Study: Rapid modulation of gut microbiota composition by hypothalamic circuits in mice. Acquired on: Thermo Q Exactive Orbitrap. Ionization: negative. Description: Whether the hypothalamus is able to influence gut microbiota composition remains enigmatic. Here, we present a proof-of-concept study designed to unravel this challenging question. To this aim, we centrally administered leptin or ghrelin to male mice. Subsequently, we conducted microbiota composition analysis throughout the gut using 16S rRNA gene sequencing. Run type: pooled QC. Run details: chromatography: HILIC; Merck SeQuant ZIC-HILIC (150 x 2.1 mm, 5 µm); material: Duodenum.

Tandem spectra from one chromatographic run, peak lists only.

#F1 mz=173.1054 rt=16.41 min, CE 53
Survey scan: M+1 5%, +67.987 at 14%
+++ (> 25 %) at m/z 131.084 154.949.
++ (5–25 %) at m/z 173.106 76.970 94.982.

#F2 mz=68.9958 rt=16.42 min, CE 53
+++ (> 25 %) at m/z 54.329 52.564 63.122 63.026 54.013.

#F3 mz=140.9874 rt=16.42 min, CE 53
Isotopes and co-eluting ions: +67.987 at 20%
+++ (> 25 %) at m/z 79.253 87.441 59.697 101.636 117.542 50.628 69.814 50.210.

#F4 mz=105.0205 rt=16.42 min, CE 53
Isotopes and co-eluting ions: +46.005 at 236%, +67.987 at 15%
+++ (> 25 %) at m/z 59.014.
++ (5–25 %) at m/z 91.993 76.689 83.763 67.901.

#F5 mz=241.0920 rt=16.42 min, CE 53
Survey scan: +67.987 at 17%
+++ (> 25 %) at m/z 131.084 173.106 150.917.
++ (5–25 %) at m/z 98.115 131.867 82.022 95.012 53.015.

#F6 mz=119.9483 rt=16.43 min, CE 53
+++ (> 25 %) at m/z 61.988.
++ (5–25 %) at m/z 95.237 95.390 93.271 75.803 63.424 58.263 60.363.

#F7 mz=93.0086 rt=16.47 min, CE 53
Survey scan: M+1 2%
+++ (> 25 %) at m/z 93.010 88.882 57.119 66.768.

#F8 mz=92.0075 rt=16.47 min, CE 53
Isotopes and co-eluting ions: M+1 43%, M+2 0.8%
+++ (> 25 %) at m/z 54.063 51.749 53.404.

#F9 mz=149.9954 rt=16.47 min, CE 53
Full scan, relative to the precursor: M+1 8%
+++ (> 25 %) at m/z 149.996 85.173 60.188 59.684 64.002 53.628.

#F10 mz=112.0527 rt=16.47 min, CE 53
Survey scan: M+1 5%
+++ (> 25 %) at m/z 112.053.
++ (5–25 %) at m/z 107.873 101.880 68.326 62.363 50.593 51.741 53.148.

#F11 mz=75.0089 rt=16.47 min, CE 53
+++ (> 25 %) at m/z 75.009.
+ (≤ 5 %) at m/z 53.296.

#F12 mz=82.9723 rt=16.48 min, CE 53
+++ (> 25 %) at m/z 61.605 75.579 64.799 59.452.

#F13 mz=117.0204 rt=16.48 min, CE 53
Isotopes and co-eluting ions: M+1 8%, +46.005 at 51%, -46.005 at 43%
+++ (> 25 %) at m/z 73.030.
++ (5–25 %) at m/z 117.021 91.991 91.868.

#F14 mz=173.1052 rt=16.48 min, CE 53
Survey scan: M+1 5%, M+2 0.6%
+++ (> 25 %) at m/z 132.088 61.988 131.084.
++ (5–25 %) at m/z 91.993 61.969 157.016 69.076.

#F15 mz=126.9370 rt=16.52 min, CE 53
+++ (> 25 %) at m/z 82.947.
++ (5–25 %) at m/z 96.650 71.092 56.936.

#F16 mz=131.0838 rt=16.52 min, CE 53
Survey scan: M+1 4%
+++ (> 25 %) at m/z 131.084 91.989 86.941 86.886 106.119 80.895 78.926 76.929 83.108.

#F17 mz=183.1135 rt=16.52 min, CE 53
+++ (> 25 %) at m/z 68.996 112.987.

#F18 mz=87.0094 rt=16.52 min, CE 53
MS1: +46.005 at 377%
+++ (> 25 %) at m/z 87.010 53.759 71.935 54.135 50.782.

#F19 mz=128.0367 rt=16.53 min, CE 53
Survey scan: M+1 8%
+++ (> 25 %) at m/z 128.037.
++ (5–25 %) at m/z 88.876 88.187 52.234.

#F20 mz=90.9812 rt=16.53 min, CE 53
+++ (> 25 %) at m/z 50.068 56.312 57.201.

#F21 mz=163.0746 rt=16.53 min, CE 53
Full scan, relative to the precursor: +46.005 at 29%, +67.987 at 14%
+++ (> 25 %) at m/z 91.992 100.058 163.074 107.420.
++ (5–25 %) at m/z 90.525.

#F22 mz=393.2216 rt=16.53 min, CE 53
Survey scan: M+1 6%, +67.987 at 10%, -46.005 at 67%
+++ (> 25 %) at m/z 131.084 91.993 173.106 91.988.
++ (5–25 %) at m/z 176.967 171.886 339.335 287.984 234.847 119.995 51.022.

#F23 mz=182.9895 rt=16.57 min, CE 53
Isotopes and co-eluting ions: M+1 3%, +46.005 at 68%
+++ (> 25 %) at m/z 68.996 112.987.

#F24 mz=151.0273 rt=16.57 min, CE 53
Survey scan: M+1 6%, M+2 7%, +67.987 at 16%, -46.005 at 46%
+++ (> 25 %) at m/z 151.027 108.022 65.999.
++ (5–25 %) at m/z 91.991 135.006.

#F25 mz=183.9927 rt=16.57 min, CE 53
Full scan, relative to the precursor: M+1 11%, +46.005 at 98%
+++ (> 25 %) at m/z 68.996 69.999.
++ (5–25 %) at m/z 113.990 112.987 91.993 97.905 92.073 52.023 50.988.

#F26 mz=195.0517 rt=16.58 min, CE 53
+++ (> 25 %) at m/z 1059.963 1145.036 1102.738 599.559 280.295 286.589 222.009.

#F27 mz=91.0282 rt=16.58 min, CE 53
+++ (> 25 %) at m/z 62.817 61.110 58.933.

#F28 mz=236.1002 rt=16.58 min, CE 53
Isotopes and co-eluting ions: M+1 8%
+++ (> 25 %) at m/z 61.988.
++ (5–25 %) at m/z 91.991.
+ (≤ 5 %) at m/z 230.765 166.818.

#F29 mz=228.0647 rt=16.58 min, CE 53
+++ (> 25 %) at m/z 78.960 91.989 175.070 77.900 53.071.

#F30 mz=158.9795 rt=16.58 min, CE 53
+++ (> 25 %) at m/z 130.985 91.990 77.997 87.120.
